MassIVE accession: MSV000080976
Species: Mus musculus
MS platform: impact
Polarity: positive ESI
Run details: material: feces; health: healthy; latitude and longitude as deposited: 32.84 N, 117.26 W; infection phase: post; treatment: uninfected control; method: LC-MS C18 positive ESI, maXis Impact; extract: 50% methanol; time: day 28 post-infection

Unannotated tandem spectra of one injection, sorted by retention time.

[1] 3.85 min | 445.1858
86.102, int 368
110.077, int 106
120.086, int 312
136.080, int 263
159.096, int 249
173.133, int 144
185.168, int 171
199.184, int 241
206.123, int 119
213.163, int 104
217.160, int 110
227.180, int 195
377.219, int 124
445.186, int 999

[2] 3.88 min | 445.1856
72.087, int 130
86.102, int 617
110.076, int 140
120.086, int 379
136.080, int 641
159.098, int 258
173.132, int 390
185.168, int 270
199.185, int 203
201.127, int 121
206.122, int 191
213.163, int 104
377.217, int 338
445.184, int 999

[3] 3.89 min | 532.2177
86.102, int 113
110.077, int 86
116.076, int 82
120.086, int 123
130.091, int 52
132.072, int 72
159.095, int 76
199.185, int 37
225.165, int 45
243.172, int 60
245.153, int 146
263.141, int 90
530.193, int 46
532.218, int 999

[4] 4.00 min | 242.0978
94.047, int 80
122.041, int 171
137.065, int 999
138.068, int 82
150.073, int 62
160.996, int 248
179.006, int 366
197.016, int 371
205.088, int 53
210.024, int 52
211.032, int 56
211.080, int 71
215.027, int 218
229.090, int 110

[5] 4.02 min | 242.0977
94.047, int 76
122.041, int 146
137.064, int 999
138.067, int 60
150.072, int 75
160.996, int 244
179.006, int 304
187.080, int 58
197.016, int 358
198.022, int 58
205.090, int 46
211.077, int 69
215.026, int 215
229.090, int 86

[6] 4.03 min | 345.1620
116.075, int 33
120.085, int 31
172.033, int 38
207.101, int 30
264.130, int 41
273.170, int 999
274.175, int 82

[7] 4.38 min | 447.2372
70.073, int 380
86.103, int 149
110.076, int 976
159.096, int 343
263.142, int 550
284.139, int 137
296.152, int 999
297.155, int 303
324.147, int 943
325.151, int 201
369.068, int 137
375.200, int 561
376.203, int 131
421.199, int 151

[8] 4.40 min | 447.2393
70.072, int 310
110.076, int 999
133.036, int 134
151.118, int 180
159.098, int 226
263.141, int 538
264.145, int 131
293.215, int 195
296.154, int 687
297.156, int 159
324.148, int 641
325.151, int 236
375.202, int 263
421.198, int 167

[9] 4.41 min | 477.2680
86.103, int 37
110.076, int 43
116.077, int 55
126.026, int 38
147.122, int 36
187.150, int 60
333.178, int 36
351.187, int 165
352.193, int 44
369.198, int 127
405.248, int 790
406.253, int 177
407.253, int 37
477.268, int 999

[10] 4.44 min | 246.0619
98.980, int 42
166.069, int 101
167.079, int 95
182.066, int 170
185.030, int 48
194.069, int 43
198.057, int 40
199.032, int 42
204.050, int 41
212.073, int 66
213.081, int 42
228.051, int 999
229.054, int 67

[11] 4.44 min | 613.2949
120.086, int 263
136.080, int 411
207.115, int 348
210.080, int 279
235.110, int 283
337.255, int 292
343.169, int 349
365.150, int 824
366.153, int 290
462.268, int 999
463.273, int 297
480.280, int 245
490.232, int 248
536.234, int 454

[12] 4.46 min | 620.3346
148.009, int 176
206.122, int 999
207.122, int 202
277.195, int 743
278.196, int 133
395.259, int 99
454.272, int 768
455.269, int 280
472.283, int 649
473.285, int 214
484.250, int 168
502.260, int 188
520.271, int 248
620.335, int 254

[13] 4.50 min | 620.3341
148.008, int 709
206.122, int 999
250.111, int 703
277.194, int 791
373.178, int 613
395.258, int 490
454.271, int 675
466.235, int 587
467.241, int 357
472.283, int 655
484.252, int 794
502.260, int 691
520.270, int 863
620.337, int 357

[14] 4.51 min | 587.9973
86.102, int 32
120.087, int 44
199.185, int 66
343.168, int 999
344.172, int 179
466.235, int 75
467.243, int 64

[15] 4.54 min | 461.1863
84.052, int 193
102.062, int 110
120.086, int 153
130.055, int 637
136.067, int 96
137.064, int 142
148.065, int 456
277.218, int 118
364.145, int 190
372.153, int 129
373.152, int 131
384.656, int 95
459.287, int 98
461.185, int 999

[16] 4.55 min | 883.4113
250.149, int 74
315.137, int 162
323.094, int 655
324.098, int 105
422.162, int 156
439.189, int 543
440.190, int 126
493.199, int 113
589.255, int 166
590.258, int 74
617.252, int 999
618.255, int 408
619.257, int 87
883.415, int 131

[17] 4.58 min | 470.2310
110.077, int 73
145.107, int 57
156.083, int 91
177.055, int 52
247.089, int 52
345.147, int 999
346.149, int 223
347.158, int 60
351.186, int 100
369.197, int 68
422.301, int 63
467.223, int 80
467.288, int 57
468.307, int 184

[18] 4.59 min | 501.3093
86.103, int 105
98.102, int 271
116.075, int 215
132.085, int 162
134.101, int 167
217.173, int 449
218.176, int 103
229.158, int 104
245.169, int 999
246.171, int 196
273.164, int 631
274.165, int 86
337.255, int 88
462.269, int 89

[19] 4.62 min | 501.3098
86.102, int 147
98.102, int 291
116.076, int 195
126.026, int 106
132.086, int 155
134.102, int 172
217.174, int 503
229.160, int 92
245.168, int 999
246.171, int 165
273.164, int 457
274.166, int 168
337.255, int 110
462.268, int 93

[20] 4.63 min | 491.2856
120.085, int 42
173.101, int 39
209.136, int 95
233.168, int 77
247.088, int 45
333.179, int 52
333.226, int 57
351.188, int 106
351.232, int 50
369.198, int 121
419.264, int 711
420.267, int 255
489.317, int 57
491.285, int 999

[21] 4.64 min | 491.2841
109.107, int 35
120.085, int 38
126.027, int 38
159.122, int 46
209.136, int 51
233.168, int 69
351.187, int 100
369.197, int 96
419.264, int 833
420.267, int 197
421.272, int 36
489.286, int 38
489.321, int 40
491.284, int 999

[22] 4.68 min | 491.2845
137.063, int 41
245.156, int 53
258.189, int 43
287.167, int 88
351.185, int 131
367.132, int 171
368.138, int 108
369.197, int 85
387.188, int 56
405.197, int 56
419.265, int 554
420.268, int 166
469.216, int 49
491.285, int 999

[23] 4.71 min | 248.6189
98.980, int 88
134.051, int 295
142.058, int 71
158.064, int 85
160.070, int 113
165.027, int 133
169.058, int 66
170.053, int 70
182.054, int 999
188.065, int 112
202.032, int 57
203.042, int 60
206.075, int 138
224.084, int 144

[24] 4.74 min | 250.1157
134.052, int 340
152.061, int 69
165.027, int 148
167.030, int 63
182.054, int 999
183.055, int 50
184.047, int 33
194.053, int 48
250.116, int 32

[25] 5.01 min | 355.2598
119.091, int 255
121.107, int 243
133.106, int 388
135.121, int 255
145.106, int 315
147.121, int 317
159.122, int 793
161.137, int 258
173.137, int 242
187.152, int 203
199.153, int 288
213.167, int 284
227.182, int 216
355.262, int 999

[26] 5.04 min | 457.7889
121.106, int 76
131.074, int 96
149.101, int 93
159.120, int 119
229.077, int 68
247.086, int 82
351.182, int 151
353.207, int 77
355.266, int 141
387.234, int 80
389.253, int 999
431.264, int 69
447.241, int 116
455.262, int 81

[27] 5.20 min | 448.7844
124.081, int 99
133.106, int 64
135.121, int 64
140.112, int 78
147.122, int 72
159.122, int 152
161.136, int 71
355.264, int 289
356.270, int 85
411.228, int 76
429.234, int 320
430.235, int 95
446.268, int 85
447.244, int 999

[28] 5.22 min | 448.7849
95.091, int 85
124.081, int 276
138.097, int 105
140.113, int 299
145.105, int 113
159.119, int 89
161.136, int 119
253.195, int 167
355.264, int 328
356.271, int 104
429.234, int 422
430.236, int 87
446.270, int 161
447.244, int 999

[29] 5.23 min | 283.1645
105.075, int 181
119.090, int 199
133.105, int 174
159.122, int 248
161.138, int 153
178.101, int 149
196.112, int 179
197.114, int 145
200.117, int 182
206.119, int 671
215.124, int 864
224.129, int 999
233.133, int 371
271.125, int 198

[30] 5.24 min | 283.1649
95.090, int 121
98.981, int 137
105.074, int 116
107.091, int 165
119.091, int 173
133.106, int 161
143.059, int 117
159.122, int 203
190.097, int 133
196.097, int 204
206.116, int 345
215.124, int 709
224.129, int 999
233.134, int 222

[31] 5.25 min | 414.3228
85.034, int 698
95.091, int 71
107.092, int 119
109.106, int 125
119.087, int 79
133.106, int 119
144.107, int 162
145.104, int 65
147.120, int 107
157.104, int 71
221.162, int 83
369.203, int 79
387.207, int 239
414.325, int 999

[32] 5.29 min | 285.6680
93.076, int 107
95.092, int 153
133.106, int 127
145.104, int 105
147.123, int 115
159.121, int 116
187.112, int 119
190.099, int 99
196.100, int 180
200.119, int 119
206.119, int 299
215.123, int 696
224.128, int 999
233.133, int 226

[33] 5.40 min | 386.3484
72.087, int 84
81.076, int 49
121.106, int 77
135.121, int 53
147.120, int 65
159.122, int 86
332.299, int 83
350.309, int 999
351.314, int 235
353.251, int 59
355.263, int 70
367.334, int 450
368.336, int 156
384.245, int 55

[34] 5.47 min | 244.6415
81.077, int 273
91.059, int 209
97.973, int 326
105.075, int 400
107.090, int 361
119.090, int 243
145.105, int 271
147.122, int 233
157.107, int 270
170.082, int 438
196.098, int 250
206.120, int 339
215.123, int 383
224.128, int 999

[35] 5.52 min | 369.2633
105.075, int 27
123.050, int 28
145.106, int 33
147.121, int 27
159.121, int 32
185.137, int 28
199.153, int 36
213.169, int 53
239.182, int 42
254.207, int 49
273.190, int 39
355.265, int 240
367.247, int 28
369.263, int 999

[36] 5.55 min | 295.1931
81.075, int 83
95.091, int 92
105.076, int 79
107.091, int 85
123.049, int 999
124.052, int 71
165.099, int 63
170.085, int 79
174.095, int 156
177.090, int 67
203.113, int 117
206.116, int 82
224.129, int 200
233.134, int 106

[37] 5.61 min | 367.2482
107.089, int 49
131.088, int 58
133.106, int 76
145.103, int 57
147.121, int 52
161.135, int 52
334.315, int 134
351.334, int 65
365.236, int 113
365.267, int 141
365.329, int 104
367.248, int 999

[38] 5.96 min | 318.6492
107.091, int 161
133.108, int 137
145.105, int 166
147.122, int 138
159.122, int 157
192.036, int 147
202.022, int 166
220.032, int 190
238.042, int 267
246.014, int 142
254.034, int 162
256.050, int 281
264.022, int 492
282.031, int 999

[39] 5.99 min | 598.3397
146.065, int 484
147.068, int 82
162.059, int 999
163.063, int 112
190.054, int 640
191.058, int 74
208.064, int 960
209.066, int 137
319.244, int 41
337.256, int 57
355.266, int 740
356.269, int 203
357.272, int 43
462.270, int 51

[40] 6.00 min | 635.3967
119.090, int 18
130.058, int 24
320.129, int 21
411.255, int 21
439.312, int 16
515.310, int 24
536.226, int 25
561.360, int 25
562.367, int 21
563.380, int 246
564.378, int 76
565.384, int 15
633.374, int 211
635.398, int 999

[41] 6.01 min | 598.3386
146.064, int 222
162.059, int 999
163.062, int 106
190.054, int 514
191.055, int 47
199.154, int 30
208.064, int 743
209.068, int 118
255.214, int 33
337.256, int 70
355.266, int 690
356.271, int 179
357.277, int 44
462.266, int 45

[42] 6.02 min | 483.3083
149.100, int 196
149.133, int 52
187.155, int 51
189.132, int 115
299.144, int 61
333.244, int 96
335.191, int 52
460.204, int 200
462.343, int 56
467.202, int 87
478.214, int 235
479.213, int 65
481.291, int 91
483.309, int 999

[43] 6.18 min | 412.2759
107.091, int 94
109.105, int 91
121.106, int 92
135.121, int 179
147.121, int 157
149.136, int 120
161.137, int 151
175.154, int 163
195.139, int 119
215.183, int 197
243.215, int 106
247.174, int 141
357.282, int 999
358.283, int 212

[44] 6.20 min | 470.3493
85.034, int 292
121.106, int 89
133.105, int 48
135.122, int 109
144.108, int 98
147.121, int 52
149.137, int 53
161.136, int 46
165.131, int 47
259.209, int 59
277.220, int 313
278.222, int 70
379.254, int 108
470.349, int 999

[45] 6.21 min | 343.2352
95.090, int 285
107.090, int 128
121.107, int 136
165.021, int 285
177.108, int 143
231.093, int 206
247.091, int 181
302.220, int 326
311.231, int 265
316.220, int 168
325.222, int 522
325.720, int 161
334.222, int 128
335.195, int 999

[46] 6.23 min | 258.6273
81.076, int 156
95.091, int 184
107.090, int 157
109.107, int 211
118.925, int 169
119.091, int 170
136.936, int 999
154.947, int 810
170.082, int 225
172.956, int 695
179.979, int 178
190.967, int 429
197.990, int 196
225.136, int 266

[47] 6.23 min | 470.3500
81.077, int 90
85.034, int 395
109.107, int 111
121.105, int 134
133.106, int 85
135.121, int 186
144.106, int 130
147.122, int 115
175.150, int 81
259.209, int 78
277.219, int 403
278.223, int 94
379.251, int 154
470.351, int 999

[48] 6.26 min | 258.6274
93.074, int 146
95.091, int 135
118.925, int 189
136.936, int 999
154.947, int 785
170.083, int 153
172.956, int 718
179.978, int 152
190.966, int 323
197.990, int 142
210.972, int 129
215.996, int 138
216.133, int 143
225.137, int 269

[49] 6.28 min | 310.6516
123.049, int 659
145.105, int 141
159.122, int 100
186.027, int 156
202.021, int 252
204.036, int 168
220.033, int 338
222.047, int 257
230.017, int 271
238.043, int 420
240.057, int 204
248.026, int 456
266.037, int 999
284.046, int 152

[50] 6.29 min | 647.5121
95.091, int 46
109.105, int 38
121.106, int 39
123.120, int 69
135.121, int 54
147.122, int 48
161.137, int 42
243.214, int 70
261.224, int 226
262.228, int 56
279.235, int 999
280.239, int 210
297.245, int 251
298.248, int 58

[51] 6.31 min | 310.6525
123.049, int 394
145.105, int 135
184.011, int 144
186.026, int 149
202.022, int 273
204.037, int 200
220.033, int 267
222.048, int 157
230.016, int 217
238.042, int 483
240.059, int 201
248.027, int 529
266.037, int 999
284.049, int 129

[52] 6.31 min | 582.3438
128.054, int 36
146.065, int 999
147.069, int 100
159.122, int 36
174.059, int 657
175.062, int 72
192.070, int 926
193.073, int 117
245.159, int 78
337.253, int 37
355.266, int 711
356.271, int 245

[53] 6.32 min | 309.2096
123.049, int 703
145.106, int 118
184.014, int 128
186.027, int 175
202.022, int 194
204.036, int 195
220.031, int 405
222.048, int 322
230.018, int 204
238.041, int 513
240.057, int 273
248.027, int 579
266.038, int 999
307.284, int 144

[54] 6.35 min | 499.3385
195.007, int 433
306.281, int 64
333.247, int 37
359.180, int 27
399.248, int 28
407.276, int 56
461.295, int 263
461.792, int 80
479.312, int 27
481.309, int 36
496.326, int 27
497.312, int 688
497.805, int 323
499.339, int 999

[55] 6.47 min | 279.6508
86.102, int 204
104.112, int 502
112.996, int 220
125.005, int 300
131.006, int 173
136.935, int 192
149.018, int 179
154.946, int 186
162.951, int 230
172.955, int 204
180.962, int 234
184.077, int 999
198.971, int 210
216.982, int 176

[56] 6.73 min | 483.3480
135.122, int 22
147.122, int 23
181.124, int 21
308.298, int 595
309.302, int 240
310.299, int 30
313.280, int 31
481.297, int 83
481.330, int 170
483.345, int 999

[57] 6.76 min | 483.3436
135.120, int 21
308.297, int 420
309.302, int 153
310.305, int 22
313.274, int 27
333.238, int 18
339.292, int 59
353.199, int 17
371.210, int 19
481.297, int 77
481.327, int 95
483.345, int 999

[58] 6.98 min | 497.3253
104.112, int 44
184.076, int 131
258.120, int 23
322.323, int 22
371.215, int 22
387.263, int 25
495.307, int 126
497.325, int 999

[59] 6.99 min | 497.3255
104.111, int 29
184.077, int 81
258.120, int 28
495.308, int 107
497.325, int 999

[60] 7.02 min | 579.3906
131.077, int 175
141.023, int 447
147.121, int 223
149.137, int 140
159.034, int 207
187.153, int 175
241.198, int 177
255.214, int 177
259.208, int 152
367.339, int 999
368.342, int 364
385.349, int 488
386.353, int 216
548.359, int 244

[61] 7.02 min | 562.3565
123.123, int 42
131.076, int 136
187.153, int 33
201.100, int 48
241.197, int 53
255.211, int 41
273.224, int 32
367.339, int 104
385.351, int 83
526.345, int 328
526.849, int 170
527.349, int 92
527.852, int 32
562.355, int 999

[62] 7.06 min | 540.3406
117.096, int 43
131.075, int 153
201.103, int 33
223.131, int 21
230.121, int 36
259.140, int 28
415.263, int 25
429.284, int 23
504.331, int 344
504.833, int 182
505.342, int 77
505.832, int 29
540.341, int 999

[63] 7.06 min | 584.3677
103.083, int 23
117.095, int 27
131.076, int 96
141.022, int 50
259.145, int 23
369.348, int 29
385.351, int 22
548.354, int 269
548.805, int 22
548.860, int 147
549.363, int 69
555.363, int 20
582.374, int 20
584.368, int 999

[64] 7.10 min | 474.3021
109.106, int 31
133.056, int 26
139.027, int 39
165.094, int 27
194.113, int 41
201.101, int 34
230.123, int 33
259.138, int 26
319.711, int 30
438.290, int 403
438.796, int 196
439.292, int 60
474.301, int 999

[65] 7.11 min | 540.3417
115.081, int 22
117.098, int 17
131.075, int 39
165.090, int 18
175.138, int 25
230.125, int 20
233.178, int 25
504.332, int 96
504.829, int 46
505.342, int 30
511.331, int 20
540.341, int 999

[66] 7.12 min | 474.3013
131.075, int 33
165.098, int 68
174.097, int 27
201.103, int 49
228.018, int 25
230.122, int 61
259.138, int 30
341.210, int 25
438.290, int 437
438.792, int 226
439.294, int 56
474.301, int 999

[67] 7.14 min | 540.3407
103.045, int 29
131.076, int 41
157.122, int 21
175.137, int 30
203.073, int 30
242.287, int 43
419.230, int 21
466.348, int 23
504.332, int 70
504.828, int 26
505.330, int 22
511.339, int 42
540.340, int 999

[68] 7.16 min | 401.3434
95.091, int 63
107.091, int 88
109.106, int 90
137.064, int 598
138.067, int 76
151.080, int 999
152.082, int 79
161.135, int 56
163.078, int 102
177.097, int 163
191.111, int 220
192.115, int 60
205.128, int 167
353.208, int 57

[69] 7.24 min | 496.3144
98.989, int 90
155.014, int 115
184.078, int 34
389.218, int 45
467.306, int 61
467.818, int 52
494.301, int 32
496.314, int 999

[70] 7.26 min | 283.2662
69.076, int 375
81.076, int 536
83.091, int 856
93.075, int 836
95.091, int 595
97.070, int 503
97.106, int 632
107.091, int 752
109.106, int 609
111.085, int 364
121.106, int 730
135.122, int 999
149.137, int 802
163.152, int 312

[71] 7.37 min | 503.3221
103.082, int 16
131.075, int 38
201.099, int 24
259.140, int 27
327.183, int 21
447.293, int 20
461.269, int 20
467.313, int 402
467.813, int 233
468.313, int 103
500.385, int 22
501.311, int 27
501.336, int 26
503.320, int 999

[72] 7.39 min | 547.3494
104.111, int 67
175.137, int 18
184.078, int 185
341.307, int 32
375.199, int 20
433.244, int 28
487.280, int 127
488.282, int 26
491.284, int 22
511.340, int 18
518.344, int 22
523.332, int 38
545.374, int 23
547.347, int 999

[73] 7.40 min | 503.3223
117.097, int 35
131.076, int 74
201.099, int 25
230.123, int 23
467.313, int 488
467.812, int 279
468.314, int 99
468.820, int 26
500.383, int 33
501.314, int 37
501.352, int 46
503.322, int 999

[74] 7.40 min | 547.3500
104.112, int 84
146.988, int 29
184.078, int 226
341.305, int 25
375.202, int 31
487.280, int 93
488.282, int 21
491.281, int 30
518.345, int 28
518.848, int 23
523.330, int 21
532.376, int 21
545.368, int 21
547.348, int 999

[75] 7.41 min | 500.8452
103.078, int 153
131.075, int 205
174.094, int 122
461.270, int 96
467.312, int 999
467.815, int 491
468.317, int 140
499.330, int 490

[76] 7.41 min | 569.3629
103.041, int 42
303.145, int 38
513.297, int 35
533.353, int 33
533.852, int 62
569.360, int 999

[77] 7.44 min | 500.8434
104.113, int 126
230.127, int 149
467.310, int 999
467.806, int 364
498.366, int 195
499.323, int 705

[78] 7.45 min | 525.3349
86.101, int 45
104.112, int 306
125.004, int 56
184.077, int 999
185.080, int 61
258.115, int 34
341.308, int 96
389.217, int 35
496.333, int 51
506.361, int 52
525.335, int 931

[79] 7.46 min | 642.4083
117.094, int 33
131.076, int 218
165.095, int 757
166.098, int 79
199.025, int 69
279.233, int 35
341.126, int 39
429.371, int 58
469.367, int 919
470.369, int 263
606.401, int 275
606.895, int 143
607.401, int 46
642.408, int 999

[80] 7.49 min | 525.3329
86.103, int 81
104.112, int 178
125.004, int 66
184.077, int 999
185.081, int 74
341.311, int 63
389.211, int 44
496.331, int 61
506.359, int 46
525.335, int 932

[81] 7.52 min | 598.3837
117.096, int 57
131.077, int 33
175.144, int 18
279.236, int 16
462.264, int 19
562.371, int 125
562.866, int 81
563.374, int 36
563.881, int 15
596.363, int 15
598.382, int 999

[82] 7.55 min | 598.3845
99.086, int 19
117.094, int 17
131.076, int 31
157.131, int 19
175.136, int 29
233.177, int 17
361.183, int 14
419.232, int 13
562.374, int 31
562.866, int 14
563.375, int 18
569.378, int 18
569.879, int 15
598.383, int 999

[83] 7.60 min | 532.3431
103.080, int 18
117.096, int 31
131.078, int 43
175.139, int 16
230.118, int 22
327.184, int 17
403.228, int 17
461.279, int 21
496.333, int 346
496.834, int 217
497.335, int 95
497.842, int 23
505.338, int 23
532.343, int 999

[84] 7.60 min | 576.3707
115.080, int 17
117.096, int 39
157.125, int 16
175.137, int 24
184.078, int 19
233.182, int 15
276.070, int 31
375.202, int 16
491.290, int 23
540.361, int 15
547.377, int 15
547.865, int 14
573.376, int 15
576.370, int 999

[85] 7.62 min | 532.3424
103.081, int 37
117.095, int 26
131.076, int 87
201.102, int 19
230.122, int 19
389.253, int 24
496.266, int 19
496.330, int 457
496.832, int 252
497.335, int 107
529.399, int 19
532.343, int 999

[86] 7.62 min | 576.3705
103.044, int 14
117.095, int 21
133.066, int 14
217.198, int 15
233.181, int 13
235.210, int 13
276.069, int 20
375.198, int 17
433.252, int 28
547.363, int 18
547.867, int 13
549.320, int 18
574.373, int 14
576.369, int 999

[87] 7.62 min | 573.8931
103.044, int 999
117.096, int 709
157.128, int 594
175.139, int 502
217.201, int 430
233.178, int 700
276.069, int 888
317.159, int 468
375.206, int 642
433.237, int 782
540.353, int 430
547.369, int 816
547.865, int 468
549.328, int 497

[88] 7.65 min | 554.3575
117.097, int 54
131.078, int 30
175.138, int 18
447.259, int 37
505.294, int 19
525.351, int 45
525.856, int 25
554.356, int 999

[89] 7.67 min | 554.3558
117.057, int 20
117.095, int 14
175.136, int 16
313.201, int 13
313.277, int 22
331.174, int 16
389.215, int 24
447.263, int 21
505.301, int 17
518.349, int 16
525.351, int 66
525.857, int 29
551.673, int 13
554.355, int 999

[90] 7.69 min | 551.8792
115.081, int 313
117.096, int 355
175.138, int 300
184.079, int 355
313.198, int 331
389.215, int 465
447.251, int 386
525.354, int 999
525.849, int 589
548.355, int 300

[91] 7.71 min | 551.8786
313.279, int 658
389.213, int 999
447.254, int 808
525.351, int 682
525.856, int 759
